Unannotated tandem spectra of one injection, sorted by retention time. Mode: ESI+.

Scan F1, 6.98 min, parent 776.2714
• 214.949 = 55
• 713.978 = 90
• 728.973 = 59
• 739.491 = 128
• 739.756 = 112
• 739.996 = 117
• 740.246 = 124
• 744.840 = 237
• 745.178 = 723
• 745.513 = 622
• 745.852 = 398
• 746.180 = 110
• 746.526 = 95
• 754.173 = 81
• 754.508 = 120
• 754.842 = 85
• 755.175 = 107
• 755.513 = 81
• 761.509 = 109
• 761.754 = 127
• 762.009 = 158
• 762.261 = 129
• 762.516 = 64
• 765.274 = 80
• 765.514 = 57
• 772.517 = 52
• 772.758 = 116
• 773.015 = 209
• 773.262 = 138
• 773.521 = 247
• 773.859 = 236
• 774.005 = 68
• 774.191 = 193
• 774.246 = 93
• 774.534 = 160
• 776.271 = 999

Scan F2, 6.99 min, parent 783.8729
• 739.498 = 47
• 739.741 = 65
• 739.994 = 55
• 740.248 = 23
• 740.499 = 28
• 744.843 = 89
• 745.183 = 72
• 745.517 = 55
• 745.844 = 27
• 750.503 = 50
• 750.752 = 60
• 750.998 = 53
• 751.259 = 44
• 751.501 = 37
• 759.512 = 33
• 759.859 = 23
• 763.518 = 111
• 763.855 = 153
• 764.191 = 954
• 764.527 = 999
• 764.861 = 628
• 765.005 = 52
• 765.196 = 321
• 765.263 = 80
• 765.524 = 185
• 765.760 = 41
• 765.856 = 38
• 766.263 = 26
• 779.866 = 49
• 780.209 = 73
• 780.265 = 28
• 780.539 = 41
• 780.772 = 30
• 781.501 = 58
• 781.754 = 29
• 783.874 = 726

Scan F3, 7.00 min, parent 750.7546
• 184.872 = 35
• 254.968 = 52
• 429.287 = 35
• 519.261 = 59
• 680.791 = 35
• 685.442 = 129
• 700.142 = 47
• 702.971 = 43
• 713.980 = 123
• 714.229 = 127
• 714.477 = 57
• 714.732 = 112
• 723.482 = 57
• 725.488 = 58
• 725.824 = 79
• 728.735 = 55
• 729.505 = 73
• 730.838 = 37
• 732.476 = 44
• 739.504 = 75
• 739.746 = 55
• 739.998 = 71
• 747.191 = 40
• 747.238 = 56
• 747.508 = 91
• 747.702 = 45
• 747.741 = 53
• 748.178 = 35
• 748.482 = 37
• 748.841 = 72
• 749.182 = 78
• 750.755 = 999

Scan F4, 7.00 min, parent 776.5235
• 371.235 = 55
• 714.478 = 66
• 737.503 = 65
• 739.492 = 114
• 739.748 = 179
• 739.999 = 266
• 740.252 = 139
• 740.497 = 96
• 740.745 = 58
• 744.840 = 185
• 745.178 = 226
• 745.514 = 440
• 745.847 = 263
• 746.187 = 92
• 746.508 = 55
• 754.182 = 82
• 754.521 = 125
• 761.506 = 105
• 761.752 = 149
• 762.004 = 172
• 762.262 = 132
• 762.512 = 54
• 765.012 = 125
• 765.270 = 75
• 772.763 = 61
• 773.013 = 109
• 773.260 = 175
• 773.519 = 327
• 773.612 = 54
• 773.760 = 81
• 773.861 = 278
• 774.199 = 249
• 774.528 = 81
• 774.752 = 75
• 776.521 = 999

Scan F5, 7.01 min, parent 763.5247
• 117.064 = 54
• 175.112 = 32
• 409.262 = 36
• 438.282 = 48
• 447.282 = 49
• 467.303 = 43
• 496.321 = 36
• 563.374 = 33
• 725.234 = 45
• 728.496 = 33
• 728.978 = 33
• 737.506 = 32
• 739.746 = 58
• 739.998 = 41
• 744.844 = 691
• 745.179 = 999
• 745.513 = 564
• 745.851 = 250
• 746.184 = 98
• 750.506 = 67
• 750.755 = 128
• 751.000 = 111
• 751.255 = 70
• 751.505 = 47
• 759.851 = 53
• 760.189 = 45
• 760.510 = 35
• 761.513 = 189
• 761.759 = 240
• 761.905 = 35
• 762.010 = 261
• 763.518 = 522

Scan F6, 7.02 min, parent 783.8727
• 115.050 = 19
• 739.489 = 46
• 739.745 = 86
• 739.997 = 59
• 740.248 = 54
• 740.495 = 21
• 744.844 = 58
• 745.179 = 51
• 745.512 = 45
• 750.499 = 20
• 750.753 = 64
• 751.003 = 79
• 751.255 = 37
• 751.511 = 31
• 759.523 = 38
• 761.763 = 26
• 763.521 = 107
• 763.855 = 148
• 764.193 = 947
• 764.443 = 20
• 764.527 = 999
• 764.860 = 591
• 765.014 = 35
• 765.196 = 322
• 765.262 = 88
• 765.521 = 166
• 765.759 = 41
• 765.862 = 35
• 766.014 = 45
• 779.869 = 26
• 780.201 = 80
• 780.267 = 32
• 780.539 = 41
• 781.501 = 69
• 781.741 = 20
• 783.874 = 741

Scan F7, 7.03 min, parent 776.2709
• 728.987 = 56
• 729.489 = 66
• 739.501 = 87
• 739.749 = 169
• 739.993 = 153
• 740.241 = 54
• 740.496 = 53
• 744.844 = 218
• 745.180 = 533
• 745.513 = 493
• 745.842 = 308
• 746.183 = 109
• 746.515 = 48
• 752.170 = 50
• 752.502 = 49
• 754.174 = 67
• 754.509 = 116
• 761.507 = 63
• 761.764 = 88
• 762.009 = 120
• 762.265 = 86
• 765.265 = 78
• 765.517 = 83
• 772.518 = 54
• 772.756 = 70
• 773.010 = 112
• 773.185 = 73
• 773.256 = 103
• 773.523 = 180
• 773.760 = 51
• 773.854 = 247
• 774.193 = 196
• 774.523 = 163
• 774.734 = 50
• 776.270 = 999

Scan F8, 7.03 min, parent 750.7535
• 186.973 = 35
• 214.951 = 47
• 228.968 = 35
• 519.259 = 55
• 685.436 = 149
• 686.448 = 67
• 700.154 = 56
• 707.224 = 38
• 713.976 = 41
• 714.220 = 73
• 714.733 = 107
• 723.485 = 41
• 725.498 = 67
• 725.826 = 42
• 726.169 = 43
• 728.984 = 35
• 729.224 = 47
• 729.473 = 33
• 730.166 = 37
• 732.972 = 54
• 736.496 = 44
• 739.496 = 71
• 739.742 = 45
• 739.991 = 78
• 740.250 = 50
• 746.518 = 44
• 747.237 = 63
• 747.530 = 45
• 747.744 = 43
• 748.504 = 45
• 748.842 = 86
• 749.017 = 37
• 749.178 = 94
• 750.754 = 999

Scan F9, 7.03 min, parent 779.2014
• 409.260 = 36
• 728.736 = 32
• 739.497 = 113
• 739.746 = 91
• 739.996 = 101
• 740.251 = 78
• 744.842 = 48
• 745.181 = 49
• 750.761 = 33
• 754.175 = 66
• 754.513 = 85
• 754.844 = 40
• 761.507 = 67
• 761.758 = 55
• 762.011 = 106
• 762.264 = 97
• 762.514 = 46
• 763.851 = 73
• 764.193 = 214
• 764.524 = 196
• 764.864 = 131
• 765.014 = 62
• 765.193 = 48
• 765.266 = 173
• 765.507 = 102
• 765.767 = 45
• 766.011 = 39
• 776.021 = 666
• 776.271 = 944
• 776.522 = 999
• 776.772 = 519
• 777.026 = 319
• 777.271 = 178
• 777.527 = 104
• 779.202 = 858

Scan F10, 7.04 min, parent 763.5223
• 175.112 = 45
• 186.102 = 35
• 389.242 = 36
• 409.259 = 39
• 438.283 = 41
• 447.290 = 37
• 467.302 = 39
• 496.328 = 44
• 725.236 = 44
• 725.735 = 37
• 729.235 = 33
• 737.505 = 37
• 739.507 = 50
• 739.997 = 40
• 740.254 = 40
• 744.844 = 791
• 745.179 = 999
• 745.513 = 715
• 745.847 = 254
• 746.179 = 81
• 750.504 = 71
• 750.756 = 140
• 751.004 = 135
• 751.254 = 80
• 751.499 = 43
• 759.860 = 48
• 760.191 = 46
• 760.518 = 40
• 761.514 = 146
• 761.757 = 279
• 762.009 = 276
• 763.518 = 662

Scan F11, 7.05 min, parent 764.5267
• 81.000 = 5
• 117.064 = 7
• 186.103 = 7
• 380.238 = 8
• 389.243 = 5
• 409.261 = 6
• 438.281 = 7
• 447.286 = 9
• 467.304 = 8
• 496.324 = 10
• 525.350 = 11
• 554.370 = 7
• 554.872 = 6
• 612.408 = 5
• 679.458 = 5
• 725.491 = 5
• 744.846 = 136
• 745.179 = 173
• 745.513 = 83
• 745.849 = 45
• 746.184 = 19
• 746.514 = 6
• 750.504 = 23
• 750.758 = 26
• 751.005 = 19
• 751.249 = 6
• 751.512 = 8
• 761.510 = 27
• 761.761 = 33
• 762.012 = 38
• 762.261 = 27
• 762.511 = 18
• 762.762 = 8
• 763.014 = 6
• 764.526 = 999

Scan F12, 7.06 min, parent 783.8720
• 739.495 = 45
• 739.749 = 87
• 739.998 = 74
• 740.244 = 21
• 740.496 = 21
• 744.844 = 69
• 745.179 = 50
• 745.516 = 33
• 750.503 = 44
• 750.752 = 44
• 751.002 = 62
• 751.265 = 29
• 751.507 = 31
• 763.518 = 107
• 763.854 = 142
• 764.191 = 914
• 764.527 = 999
• 764.862 = 559
• 765.011 = 50
• 765.195 = 272
• 765.266 = 77
• 765.523 = 194
• 765.762 = 69
• 765.864 = 33
• 766.017 = 42
• 766.259 = 28
• 779.862 = 49
• 780.031 = 19
• 780.206 = 40
• 780.275 = 34
• 780.530 = 50
• 781.006 = 27
• 781.339 = 21
• 781.520 = 45
• 781.942 = 24
• 783.875 = 857

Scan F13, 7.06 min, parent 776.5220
• 729.239 = 56
• 729.490 = 52
• 739.499 = 91
• 739.746 = 178
• 740.005 = 181
• 740.246 = 114
• 740.501 = 60
• 740.745 = 56
• 744.844 = 194
• 745.175 = 228
• 745.508 = 288
• 745.847 = 224
• 746.186 = 90
• 754.179 = 63
• 754.509 = 84
• 754.848 = 78
• 761.502 = 63
• 761.771 = 108
• 762.011 = 65
• 762.259 = 60
• 762.512 = 92
• 765.014 = 60
• 765.267 = 111
• 765.512 = 50
• 765.769 = 45
• 773.018 = 93
• 773.263 = 77
• 773.519 = 237
• 773.763 = 72
• 773.860 = 234
• 774.190 = 205
• 774.522 = 147
• 774.867 = 77
• 776.521 = 999

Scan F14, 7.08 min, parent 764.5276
• 99.051 = 5
• 117.064 = 7
• 175.112 = 5
• 313.187 = 6
• 389.240 = 6
• 409.258 = 9
• 438.283 = 10
• 447.286 = 10
• 467.309 = 7
• 496.324 = 9
• 525.347 = 7
• 554.367 = 5
• 728.987 = 5
• 729.480 = 6
• 737.495 = 6
• 744.846 = 128
• 745.180 = 140
• 745.514 = 68
• 745.850 = 42
• 746.182 = 11
• 746.519 = 5
• 750.500 = 14
• 750.756 = 27
• 751.004 = 15
• 751.254 = 15
• 751.506 = 7
• 761.509 = 16
• 761.763 = 29
• 762.011 = 31
• 762.264 = 17
• 762.509 = 14
• 762.753 = 7
• 763.004 = 7
• 764.527 = 999

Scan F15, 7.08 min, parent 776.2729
• 728.743 = 34
• 728.992 = 70
• 729.242 = 37
• 729.496 = 42
• 736.511 = 35
• 739.497 = 111
• 739.749 = 128
• 740.000 = 103
• 740.244 = 47
• 744.840 = 151
• 745.180 = 355
• 745.515 = 349
• 745.849 = 167
• 746.190 = 41
• 754.173 = 62
• 754.511 = 78
• 754.849 = 49
• 761.506 = 72
• 761.758 = 59
• 762.009 = 103
• 762.517 = 37
• 765.013 = 43
• 765.273 = 60
• 765.768 = 40
• 772.773 = 77
• 773.009 = 93
• 773.270 = 98
• 773.524 = 171
• 773.858 = 243
• 774.005 = 50
• 774.196 = 171
• 774.527 = 137
• 776.273 = 999

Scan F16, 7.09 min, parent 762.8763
• 175.114 = 79
• 313.187 = 56
• 380.241 = 62
• 389.244 = 64
• 409.262 = 69
• 438.284 = 89
• 447.289 = 100
• 467.304 = 126
• 496.326 = 71
• 525.350 = 63
• 583.392 = 78
• 621.416 = 59
• 714.235 = 66
• 725.237 = 61
• 739.500 = 67
• 739.746 = 107
• 740.501 = 60
• 744.844 = 999
• 745.180 = 973
• 745.514 = 520
• 745.846 = 267
• 746.181 = 100
• 750.503 = 121
• 750.754 = 192
• 751.005 = 174
• 751.255 = 101
• 759.523 = 124
• 759.863 = 114
• 760.187 = 79
• 760.526 = 59

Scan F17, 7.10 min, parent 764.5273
• 117.065 = 10
• 186.104 = 9
• 389.243 = 9
• 409.260 = 8
• 438.282 = 10
• 438.781 = 6
• 447.291 = 6
• 467.302 = 10
• 496.326 = 8
• 496.826 = 6
• 505.331 = 5
• 525.350 = 6
• 554.370 = 6
• 728.749 = 6
• 744.845 = 96
• 745.179 = 109
• 745.512 = 61
• 745.847 = 25
• 746.188 = 14
• 750.501 = 14
• 750.755 = 19
• 751.004 = 15
• 751.257 = 13
• 761.512 = 27
• 761.763 = 25
• 762.008 = 23
• 762.263 = 19
• 762.510 = 9
• 762.768 = 6
• 763.003 = 5
• 764.527 = 999

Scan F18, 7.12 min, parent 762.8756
• 175.111 = 67
• 186.103 = 76
• 351.214 = 63
• 389.241 = 82
• 438.280 = 100
• 447.287 = 85
• 467.300 = 75
• 496.323 = 98
• 496.830 = 72
• 525.350 = 117
• 525.851 = 70
• 679.461 = 79
• 739.493 = 78
• 739.745 = 80
• 739.992 = 98
• 744.844 = 984
• 745.181 = 999
• 745.511 = 526
• 745.847 = 218
• 746.180 = 104
• 750.506 = 112
• 750.752 = 165
• 751.003 = 188
• 751.263 = 118
• 751.498 = 63
• 759.512 = 129
• 759.857 = 98
• 760.521 = 61

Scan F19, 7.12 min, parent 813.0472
• 744.847 = 49
• 745.177 = 50
• 745.513 = 45
• 754.513 = 37
• 763.860 = 45
• 764.190 = 785
• 764.526 = 999
• 764.863 = 635
• 765.195 = 352
• 765.259 = 70
• 765.525 = 203
• 765.761 = 42
• 765.871 = 48
• 776.024 = 130
• 776.271 = 160
• 776.521 = 177
• 776.772 = 98
• 783.196 = 53
• 783.536 = 102
• 783.876 = 174
• 784.207 = 105
• 784.545 = 67
• 790.779 = 38
• 793.546 = 49
• 794.209 = 47
• 798.531 = 45
• 798.781 = 42
• 801.788 = 67
• 809.225 = 52
• 809.788 = 48
• 810.046 = 36
• 810.765 = 73
• 811.057 = 228
• 811.311 = 340
• 813.048 = 531

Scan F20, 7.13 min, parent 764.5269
• 175.111 = 6
• 186.104 = 6
• 389.242 = 6
• 409.261 = 8
• 438.284 = 8
• 447.287 = 8
• 467.306 = 10
• 496.329 = 11
• 525.346 = 6
• 583.389 = 5
• 728.495 = 7
• 744.845 = 78
• 745.179 = 85
• 745.513 = 49
• 745.847 = 24
• 746.183 = 8
• 750.500 = 11
• 750.754 = 17
• 751.007 = 11
• 751.256 = 9
• 751.501 = 7
• 761.510 = 9
• 761.759 = 15
• 762.009 = 21
• 762.263 = 17
• 762.509 = 7
• 762.754 = 7
• 764.527 = 999

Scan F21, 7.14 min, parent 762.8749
• 117.063 = 91
• 175.111 = 105
• 389.245 = 90
• 409.260 = 78
• 438.283 = 142
• 447.291 = 103
• 467.305 = 105
• 467.806 = 69
• 496.325 = 102
• 554.368 = 123
• 583.393 = 122
• 728.994 = 75
• 737.498 = 74
• 739.493 = 86
• 739.746 = 135
• 739.998 = 102
• 740.251 = 77
• 744.845 = 847
• 745.181 = 999
• 745.512 = 489
• 745.847 = 262
• 750.504 = 182
• 750.760 = 155
• 751.002 = 186
• 751.258 = 105
• 759.527 = 154
• 759.853 = 103
• 760.184 = 79

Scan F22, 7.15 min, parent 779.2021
• 186.102 = 33
• 409.257 = 31
• 438.282 = 38
• 496.318 = 32
• 505.332 = 33
• 739.499 = 68
• 739.747 = 154
• 739.995 = 135
• 740.250 = 69
• 740.491 = 58
• 754.514 = 68
• 754.843 = 37
• 762.009 = 60
• 762.258 = 37
• 762.510 = 45
• 764.190 = 257
• 764.528 = 252
• 764.858 = 132
• 765.016 = 75
• 765.197 = 78
• 765.261 = 119
• 765.515 = 125
• 765.768 = 46
• 776.020 = 552
• 776.272 = 999
• 776.520 = 988
• 776.771 = 810
• 777.020 = 232
• 777.273 = 190
• 777.523 = 100
• 779.202 = 944

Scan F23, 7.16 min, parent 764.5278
• 117.065 = 6
• 175.112 = 7
• 313.189 = 5
• 380.238 = 5
• 389.240 = 7
• 409.260 = 9
• 438.281 = 7
• 447.290 = 7
• 467.302 = 9
• 467.809 = 5
• 496.327 = 8
• 525.349 = 12
• 554.368 = 7
• 583.394 = 7
• 744.845 = 60
• 745.179 = 52
• 745.514 = 34
• 745.849 = 15
• 746.187 = 5
• 750.502 = 12
• 750.754 = 14
• 751.006 = 9
• 751.253 = 6
• 761.510 = 14
• 761.761 = 15
• 762.006 = 12
• 762.262 = 13
• 762.508 = 9
• 762.753 = 6
• 764.527 = 999

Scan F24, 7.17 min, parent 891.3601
• 415.137 = 54
• 499.198 = 13
• 764.193 = 23
• 764.528 = 25
• 764.855 = 23
• 783.872 = 10
• 812.541 = 9
• 813.043 = 10
• 827.557 = 15
• 838.309 = 9
• 842.569 = 11
• 846.913 = 19
• 847.249 = 20
• 847.581 = 26
• 847.910 = 12
• 849.064 = 18
• 849.316 = 17
• 849.575 = 20
• 849.820 = 19
• 850.074 = 14
• 850.325 = 13
• 851.588 = 9
• 853.574 = 10
• 866.271 = 9
• 866.592 = 21
• 871.943 = 11
• 872.264 = 12
• 874.589 = 16
• 875.092 = 14
• 875.337 = 15
• 888.112 = 11
• 888.346 = 9
• 889.091 = 9
• 889.345 = 17
• 889.600 = 22
• 891.359 = 999

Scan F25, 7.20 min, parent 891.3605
• 214.950 = 17
• 415.135 = 59
• 764.194 = 35
• 764.525 = 48
• 764.859 = 53
• 765.199 = 20
• 783.540 = 17
• 783.876 = 22
• 784.219 = 21
• 813.034 = 21
• 827.564 = 21
• 838.313 = 17
• 838.563 = 22
• 842.572 = 17
• 842.918 = 23
• 846.920 = 35
• 847.248 = 21
• 847.581 = 30
• 849.069 = 20
• 849.317 = 39
• 849.572 = 31
• 849.817 = 24
• 850.065 = 22
• 852.831 = 19
• 855.077 = 18
• 866.258 = 25
• 866.598 = 27
• 866.925 = 29
• 871.582 = 19
• 872.267 = 21
• 874.833 = 38
• 875.087 = 17
• 875.338 = 23
• 889.335 = 22
• 889.596 = 19
• 891.359 = 999

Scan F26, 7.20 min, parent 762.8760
• 351.218 = 129
• 380.241 = 105
• 389.242 = 151
• 409.261 = 166
• 438.283 = 222
• 447.288 = 171
• 467.307 = 189
• 467.811 = 131
• 496.327 = 160
• 525.352 = 128
• 554.372 = 140
• 583.385 = 117
• 679.460 = 121
• 728.738 = 114
• 729.487 = 115
• 737.501 = 107
• 739.744 = 160
• 739.998 = 109
• 744.844 = 999
• 745.180 = 698
• 745.516 = 553
• 745.851 = 206
• 750.758 = 228
• 750.998 = 202
• 751.253 = 148
• 759.517 = 222
• 759.856 = 150

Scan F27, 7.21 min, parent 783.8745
• 389.242 = 12
• 467.308 = 15
• 739.499 = 39
• 739.751 = 26
• 739.998 = 62
• 740.256 = 28
• 750.753 = 20
• 763.519 = 40
• 763.858 = 50
• 764.193 = 792
• 764.528 = 935
• 764.862 = 545
• 765.022 = 32
• 765.197 = 283
• 765.265 = 90
• 765.524 = 151
• 765.762 = 48
• 765.866 = 29
• 766.013 = 27
• 779.780 = 12
• 779.865 = 29
• 780.022 = 42
• 780.208 = 42
• 780.276 = 42
• 780.529 = 50
• 780.772 = 15
• 781.018 = 13
• 781.195 = 25
• 781.248 = 12
• 781.338 = 12
• 781.501 = 21
• 781.530 = 26
• 781.735 = 21
• 781.939 = 12
• 782.188 = 29
• 783.874 = 999

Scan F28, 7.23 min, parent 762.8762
• 175.113 = 201
• 186.103 = 205
• 380.239 = 284
• 389.245 = 208
• 409.260 = 340
• 409.764 = 288
• 438.280 = 347
• 447.283 = 274
• 467.304 = 277
• 467.809 = 210
• 496.323 = 338
• 525.345 = 234
• 525.848 = 229
• 583.390 = 226
• 728.996 = 227
• 737.508 = 221
• 739.494 = 256
• 739.747 = 407
• 739.997 = 299
• 740.249 = 228
• 744.842 = 986
• 745.180 = 999
• 745.515 = 850
• 745.849 = 355
• 750.497 = 227
• 750.754 = 250
• 751.003 = 465
• 759.520 = 217
• 759.859 = 224
• 760.186 = 221

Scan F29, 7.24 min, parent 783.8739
• 117.064 = 11
• 438.276 = 12
• 739.496 = 31
• 739.748 = 48
• 739.994 = 45
• 740.251 = 21
• 745.177 = 16
• 750.751 = 28
• 751.005 = 23
• 751.257 = 14
• 763.521 = 51
• 763.856 = 39
• 764.191 = 784
• 764.527 = 795
• 764.861 = 473
• 765.012 = 45
• 765.195 = 242
• 765.262 = 74
• 765.526 = 163
• 765.764 = 61
• 765.863 = 38
• 766.018 = 23
• 779.871 = 19
• 780.025 = 23
• 780.202 = 41
• 780.278 = 34
• 780.526 = 37
• 780.765 = 12
• 781.010 = 13
• 781.188 = 63
• 781.246 = 15
• 781.530 = 30
• 781.752 = 14
• 782.142 = 14
• 782.193 = 48
• 783.873 = 999

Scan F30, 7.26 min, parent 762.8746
• 117.064 = 289
• 186.105 = 225
• 380.239 = 333
• 389.246 = 283
• 409.259 = 307
• 438.284 = 227
• 447.286 = 261
• 467.302 = 314
• 496.326 = 385
• 505.334 = 269
• 525.352 = 204
• 554.373 = 327
• 679.470 = 231
• 728.737 = 229
• 739.503 = 293
• 739.750 = 276
• 739.997 = 200
• 743.744 = 260
• 744.846 = 999
• 745.178 = 662
• 745.511 = 502
• 745.845 = 366
• 750.756 = 312
• 751.002 = 196
• 759.512 = 216
• 759.849 = 237

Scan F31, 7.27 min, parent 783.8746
• 467.301 = 12
• 739.490 = 21
• 739.747 = 53
• 739.997 = 35
• 740.253 = 17
• 740.490 = 11
• 744.851 = 10
• 750.755 = 16
• 751.004 = 16
• 754.256 = 11
• 754.508 = 10
• 763.521 = 38
• 763.857 = 24
• 764.111 = 11
• 764.192 = 757
• 764.527 = 818
• 764.862 = 506
• 765.016 = 39
• 765.197 = 258
• 765.260 = 83
• 765.524 = 144
• 765.763 = 36
• 765.862 = 32
• 766.019 = 24
• 766.270 = 16
• 779.873 = 14
• 780.024 = 15
• 780.209 = 25
• 780.271 = 36
• 780.535 = 35
• 780.776 = 15
• 781.006 = 11
• 781.196 = 32
• 781.533 = 20
• 782.192 = 40
• 783.874 = 999

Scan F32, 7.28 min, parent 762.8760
• 117.065 = 333
• 313.192 = 434
• 380.237 = 351
• 389.245 = 420
• 409.263 = 367
• 438.284 = 499
• 447.289 = 657
• 467.306 = 484
• 467.808 = 406
• 496.328 = 603
• 505.330 = 426
• 525.348 = 670
• 554.371 = 382
• 679.462 = 401
• 685.442 = 376
• 700.478 = 355
• 728.499 = 341
• 728.997 = 394
• 739.496 = 379
• 739.750 = 336
• 739.997 = 366
• 744.844 = 999
• 745.183 = 742
• 745.515 = 651
• 750.754 = 615
• 751.012 = 434
• 759.526 = 369
• 759.852 = 394

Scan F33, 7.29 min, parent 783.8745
• 117.064 = 13
• 409.261 = 10
• 467.302 = 11
• 554.367 = 13
• 739.494 = 22
• 739.748 = 34
• 739.998 = 40
• 740.249 = 17
• 740.507 = 10
• 750.757 = 14
• 751.009 = 14
• 763.519 = 15
• 763.854 = 30
• 764.193 = 774
• 764.528 = 843
• 764.863 = 484
• 765.014 = 47
• 765.197 = 235
• 765.263 = 78
• 765.528 = 143
• 765.764 = 46
• 765.864 = 39
• 766.018 = 27
• 779.873 = 18
• 780.021 = 16
• 780.203 = 27
• 780.278 = 31
• 780.531 = 32
• 780.772 = 16
• 781.191 = 39
• 781.260 = 10
• 781.337 = 13
• 781.528 = 22
• 781.742 = 15
• 782.192 = 31
• 783.874 = 999

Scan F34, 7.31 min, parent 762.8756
• 117.064 = 377
• 175.112 = 330
• 186.104 = 554
• 380.236 = 424
• 389.243 = 313
• 409.259 = 500
• 438.283 = 296
• 447.289 = 462
• 467.299 = 315
• 496.327 = 557
• 496.822 = 323
• 505.332 = 341
• 525.349 = 620
• 554.369 = 328
• 641.432 = 334
• 679.462 = 383
• 700.478 = 367
• 728.742 = 433
• 737.507 = 411
• 739.749 = 457
• 743.250 = 334
• 744.846 = 999
• 745.177 = 783
• 745.508 = 648
• 750.506 = 420
• 759.514 = 552
• 759.851 = 385

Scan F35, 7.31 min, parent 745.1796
• 104.965 = 23
• 194.983 = 39
• 214.951 = 19
• 467.307 = 20
• 685.443 = 26
• 700.147 = 51
• 700.476 = 59
• 700.814 = 57
• 701.159 = 26
• 703.231 = 25
• 707.471 = 22
• 719.497 = 36
• 719.831 = 69
• 720.162 = 32
• 720.489 = 21
• 725.232 = 24
• 725.740 = 24
• 728.492 = 72
• 728.738 = 48
• 728.992 = 94
• 729.240 = 68
• 729.494 = 37
• 729.736 = 23
• 730.711 = 19
• 742.489 = 32
• 742.999 = 72
• 743.246 = 71
• 743.496 = 144
• 743.618 = 19
• 743.666 = 25
• 745.177 = 999

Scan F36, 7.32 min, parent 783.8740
• 409.260 = 12
• 739.498 = 29
• 739.747 = 27
• 739.996 = 24
• 740.251 = 21
• 750.756 = 12
• 751.009 = 11
• 754.509 = 10
• 763.519 = 16
• 763.852 = 23
• 764.193 = 680
• 764.527 = 756
• 764.862 = 464
• 765.016 = 43
• 765.197 = 235
• 765.266 = 62
• 765.524 = 171
• 765.763 = 38
• 765.868 = 26
• 766.013 = 20
• 766.270 = 15
• 766.523 = 10
• 779.876 = 10
• 780.027 = 20
• 780.208 = 28
• 780.270 = 30
• 780.535 = 29
• 781.006 = 13
• 781.335 = 13
• 781.501 = 13
• 781.540 = 12
• 781.749 = 14
• 781.937 = 10
• 782.201 = 10
• 783.875 = 999

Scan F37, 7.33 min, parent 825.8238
• 764.193 = 619
• 764.527 = 999
• 764.860 = 759
• 765.194 = 337
• 765.528 = 151
• 765.861 = 46
• 776.278 = 44
• 776.519 = 43
• 776.772 = 41
• 779.202 = 51
• 779.531 = 43
• 783.537 = 134
• 783.875 = 159
• 784.208 = 112
• 784.542 = 46
• 787.529 = 38
• 790.780 = 54
• 791.035 = 58
• 791.277 = 38
• 802.038 = 38
• 802.544 = 64
• 811.054 = 36
• 811.308 = 74
• 811.563 = 85
• 811.811 = 67
• 812.071 = 37
• 812.540 = 65
• 812.795 = 82
• 813.047 = 72
• 822.555 = 57
• 822.894 = 42
• 823.553 = 61
• 823.799 = 94
• 824.049 = 98
• 824.309 = 83
• 825.821 = 386

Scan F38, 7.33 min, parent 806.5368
• 744.845 = 41
• 745.177 = 42
• 745.511 = 44
• 764.192 = 677
• 764.527 = 725
• 764.862 = 480
• 765.012 = 98
• 765.197 = 200
• 765.264 = 179
• 765.522 = 217
• 765.767 = 101
• 766.014 = 49
• 776.271 = 71
• 776.520 = 48
• 779.204 = 43
• 782.868 = 133
• 783.202 = 178
• 783.540 = 816
• 783.876 = 999
• 784.209 = 658
• 784.544 = 326
• 784.877 = 182
• 785.208 = 52
• 787.281 = 63
• 787.527 = 71
• 787.777 = 56
• 790.534 = 64
• 790.782 = 115
• 791.031 = 91
• 791.280 = 63
• 802.546 = 91
• 802.786 = 85
• 802.886 = 180
• 803.220 = 220
• 803.553 = 138
• 803.889 = 61

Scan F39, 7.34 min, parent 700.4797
• 157.102 = 50
• 172.959 = 23
• 176.052 = 18
• 184.871 = 16
• 186.977 = 43
• 206.120 = 21
• 214.950 = 20
• 240.951 = 15
• 254.970 = 23
• 429.266 = 15
• 519.261 = 13
• 612.416 = 13
• 663.199 = 19
• 669.478 = 14
• 680.451 = 13
• 681.453 = 19
• 685.202 = 19
• 685.457 = 26
• 688.717 = 14
• 696.144 = 13
• 696.738 = 14
• 696.967 = 13
• 697.219 = 19
• 697.423 = 14
• 697.517 = 14
• 697.707 = 19
• 698.485 = 26
• 698.530 = 24
• 700.479 = 999

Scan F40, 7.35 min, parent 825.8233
• 764.193 = 590
• 764.528 = 999
• 764.861 = 818
• 765.197 = 367
• 765.265 = 48
• 765.527 = 195
• 765.870 = 43
• 776.269 = 53
• 779.201 = 59
• 779.773 = 48
• 780.023 = 45
• 783.539 = 153
• 783.874 = 192
• 784.208 = 115
• 784.544 = 55
• 787.530 = 45
• 790.525 = 40
• 790.785 = 41
• 791.033 = 73
• 801.786 = 46
• 802.037 = 54
• 802.544 = 68
• 802.891 = 65
• 811.309 = 55
• 811.561 = 81
• 811.810 = 50
• 812.542 = 63
• 812.793 = 62
• 813.042 = 52
• 813.299 = 73
• 822.565 = 42
• 823.550 = 73
• 823.799 = 92
• 824.055 = 116
• 824.302 = 70
• 825.821 = 403

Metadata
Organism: Paenibacillus
Instrument: impact HD
Material: bacterial culture extract
Medium: Nutrient Broth
Time: 48 h
Treatment: coffee extract
Study: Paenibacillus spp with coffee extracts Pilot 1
